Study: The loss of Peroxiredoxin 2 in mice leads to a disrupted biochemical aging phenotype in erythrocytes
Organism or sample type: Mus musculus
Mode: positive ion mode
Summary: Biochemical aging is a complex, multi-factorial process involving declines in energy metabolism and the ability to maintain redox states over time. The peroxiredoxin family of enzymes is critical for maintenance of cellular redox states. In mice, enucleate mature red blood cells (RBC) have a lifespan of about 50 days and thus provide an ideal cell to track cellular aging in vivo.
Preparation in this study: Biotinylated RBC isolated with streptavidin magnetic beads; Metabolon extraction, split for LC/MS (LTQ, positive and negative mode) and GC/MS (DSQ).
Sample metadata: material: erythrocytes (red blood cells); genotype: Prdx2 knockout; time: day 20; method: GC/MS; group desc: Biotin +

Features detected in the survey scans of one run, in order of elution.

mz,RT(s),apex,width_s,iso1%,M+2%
187.5,250,6.4e4,1,-,-
96.2,250,1.1e5,1,-,-
221.1,251,6.0e4,1,-,-
225.1,251,1.5e5,1,18,15
318.1,251,1.5e5,1,31,-
190.4,252,6.6e4,5,-,-
133.3,252,8.4e4,2,-,-
280.7,252,1.1e5,3,-,-
115.1,253,1.3e5,1,-,-
100.1,253,1.2e5,1,-,-
189.3,253,8.9e4,3,-,-
57.1,253,6.8e4,2,-,-
131.1,253,1.2e5,2,-,-
85.2,253,1.0e5,1,-,-
174.1,253,6.9e4,1,-,-
58.1,253,1.3e5,1,-,-
96.0,253,9.0e4,3,-,-
119.9,254,1.4e5,2,-,-
169.9,254,6.5e4,3,-,-
146.8,254,2.5e5,1,-,-
172.2,254,1.1e5,1,-,-
84.0,254,8.1e4,4,-,-
187.3,254,7.1e4,2,-,-
143.1,254,6.9e4,5,-,-
281.9,254,8.2e4,1,-,-
117.2,255,8.3e4,1,-,-
192.3,255,1.0e5,2,-,-
146.1,255,9.9e4,2,-,-
100.1,256,6.5e4,2,-,-
119.5,256,8.8e4,3,-,-
66.1,256,6.8e4,3,-,-
206.0,256,6.6e4,1,-,-
84.0,257,8.7e4,2,-,-
57.1,258,1.6e5,1,-,-
146.5,258,1.5e5,2,-,-
209.1,258,1.0e5,2,-,-
68.6,258,7.0e4,1,-,-
96.1,258,6.9e4,7,-,-
295.2,259,7.2e4,1,-,-
170.2,259,8.1e4,2,-,-
156.1,259,1.2e5,1,-,-
206.2,259,1.0e5,3,-,-
98.1,259,2.1e5,1,-,-
99.2,260,9.0e4,2,-,-
70.0,260,2.7e5,1,-,-
173.2,260,2.2e5,2,-,-
128.3,260,1.1e5,2,-,-
171.1,260,7.7e4,2,-,-
86.1,260,1.2e5,3,-,-
172.3,260,6.9e4,2,-,-
267.0,261,5.7e4,3,-,-
50.7,261,8.7e4,2,-,-
93.2,261,5.8e4,1,-,-
151.1,261,1.3e5,1,-,-
114.0,261,8.7e4,1,-,-
56.1,261,2.7e5,1,-,-
144.1,261,2.2e5,1,-,-
60.1,261,2.1e5,1,-,-
103.0,261,2.1e5,1,-,-
220.1,261,2.0e5,1,-,-
203.2,261,1.9e5,1,-,-
113.0,261,1.2e5,1,-,-
51.2,261,1.0e5,1,-,-
85.2,261,9.8e4,1,-,-
105.1,261,9.2e4,1,-,-
217.7,261,8.5e4,1,-,-
186.7,261,8.3e4,2,-,-
142.6,261,7.8e4,1,-,-
204.2,261,7.7e4,1,-,-
104.0,261,5.8e4,2,-,-
88.9,262,1.5e5,1,-,-
143.2,262,1.3e5,2,-,-
53.1,262,9.0e4,1,-,-
99.6,262,8.0e4,2,-,-
218.3,262,7.3e4,1,-,-
94.1,262,6.8e4,1,-,-
169.8,263,5.9e4,2,-,-
78.1,263,6.9e4,1,-,-
206.4,264,1.3e5,1,-,-
283.1,264,7.3e4,2,-,-
187.4,264,7.0e4,1,-,-
204.9,265,5.7e4,2,-,-
220.6,265,1.3e5,1,-,-
102.8,265,1.1e5,2,-,-
116.2,265,7.6e4,2,-,-
68.9,265,1.1e5,3,-,-
103.2,265,9.6e4,1,-,-
205.9,266,9.3e4,4,-,-
51.1,267,6.4e4,2,-,-
67.2,267,6.4e4,1,-,-
272.4,267,5.7e4,1,-,-
146.1,267,1.5e5,1,-,-
209.1,267,9.5e4,8,-,-
267.2,267,6.2e4,1,-,-
61.1,267,5.9e4,2,-,-
206.7,268,2.1e5,2,-,-
272.1,268,2.1e5,1,18,6
148.1,268,1.7e5,1,-,-
69.0,268,1.7e5,4,-,-
59.1,268,1.5e5,1,-,-
100.1,268,1.4e5,1,-,-
242.1,268,1.2e5,1,-,-
149.2,268,1.0e5,2,-,-
102.1,268,1.0e5,1,-,-
58.0,268,9.5e4,2,-,-
189.1,268,9.2e4,2,-,-
70.0,268,9.0e4,1,-,-
144.2,268,8.1e4,2,-,-
145.4,268,7.7e4,1,-,-
117.0,268,7.7e4,2,-,-
177.1,268,7.7e4,1,-,-
319.1,268,7.3e4,1,-,-
63.1,268,5.8e4,2,-,-
318.1,268,2.0e5,1,-,-
56.1,268,1.5e5,1,-,-
281.2,268,1.5e5,3,-,-
226.1,268,1.0e5,1,-,-
221.1,268,8.4e4,1,-,-
119.2,268,6.9e4,1,-,-
57.1,268,6.5e4,1,-,-
132.8,268,6.4e4,2,-,-
131.1,268,9.3e4,4,-,-
224.3,268,7.5e4,1,-,-
190.7,268,1.2e5,2,-,-
71.2,269,8.7e4,3,-,-
159.6,269,8.6e4,2,-,-
118.1,270,1.1e5,2,-,-
132.1,270,9.5e4,1,-,-
206.3,270,1.3e5,2,-,-
102.1,270,1.0e5,1,-,-
58.1,270,7.9e4,2,-,-
160.2,270,1.7e5,2,-,-
151.1,270,5.9e4,2,-,-
190.1,271,5.8e4,2,-,-
189.1,271,8.2e4,2,-,-
96.1,271,1.2e5,4,-,-
146.7,272,2.4e5,1,-,-
170.0,272,6.3e4,5,-,-
96.0,273,8.3e4,2,-,-
209.1,274,8.5e4,2,-,-
189.1,274,6.3e4,1,-,-
55.2,274,6.3e4,1,-,-
149.2,275,7.1e4,2,-,-
100.1,275,8.9e4,1,-,-
133.0,275,7.5e4,2,-,-
267.0,275,6.9e4,2,-,-
191.8,276,1.6e5,2,-,-
71.6,277,9.6e4,4,-,-
163.3,278,1.2e5,1,20,-
189.3,278,1.2e5,1,-,-
133.1,278,1.2e5,2,-,-
89.1,278,5.7e4,1,-,-
146.0,278,5.7e4,3,-,-
131.0,279,7.1e4,3,-,-
281.1,280,1.2e5,5,-,-
151.2,280,6.3e4,3,-,-
119.7,280,1.4e5,2,-,-
187.2,281,8.5e4,1,-,-
203.3,281,2.7e5,1,-,-
116.1,281,1.5e5,1,-,-
141.3,281,1.1e5,1,-,-
204.2,281,7.4e4,2,-,-
56.1,281,2.6e5,1,-,-
101.1,281,2.3e5,1,-,-
142.0,281,1.3e5,1,-,-
61.1,281,1.3e5,1,-,-
187.5,281,1.3e5,2,-,-
103.1,281,9.9e4,1,-,-
202.3,281,7.7e4,1,-,-
115.0,281,7.3e4,2,-,-
191.7,282,1.1e5,2,-,-
282.2,283,9.8e4,2,-,-
135.2,283,9.1e4,1,-,-
169.1,283,6.9e4,1,-,-
195.7,283,2.0e5,2,-,-
68.2,283,1.5e5,2,-,-
125.7,283,1.1e5,2,-,-
53.0,283,1.0e5,2,-,-
51.1,283,7.7e4,2,-,-
241.2,283,7.4e4,1,-,-
62.1,283,6.9e4,2,-,-
80.5,283,6.3e4,2,-,-
149.1,283,2.4e5,2,-,-
131.1,283,2.3e5,1,-,-
126.4,283,2.3e5,1,-,-
270.3,283,1.9e5,1,-,-
145.2,283,1.5e5,2,-,-
50.3,283,1.5e5,1,-,-
81.0,283,1.4e5,1,-,-
97.0,283,1.4e5,1,-,-
104.0,283,1.3e5,1,-,-
269.1,283,1.3e5,1,-,-
194.7,283,1.2e5,2,-,-
125.2,283,1.0e5,2,-,-
106.8,283,9.6e4,1,-,-
132.2,283,9.3e4,1,-,-
61.1,283,8.8e4,1,-,-
60.1,283,8.8e4,2,-,-
134.9,283,7.3e4,1,-,-
67.1,283,6.9e4,2,-,-
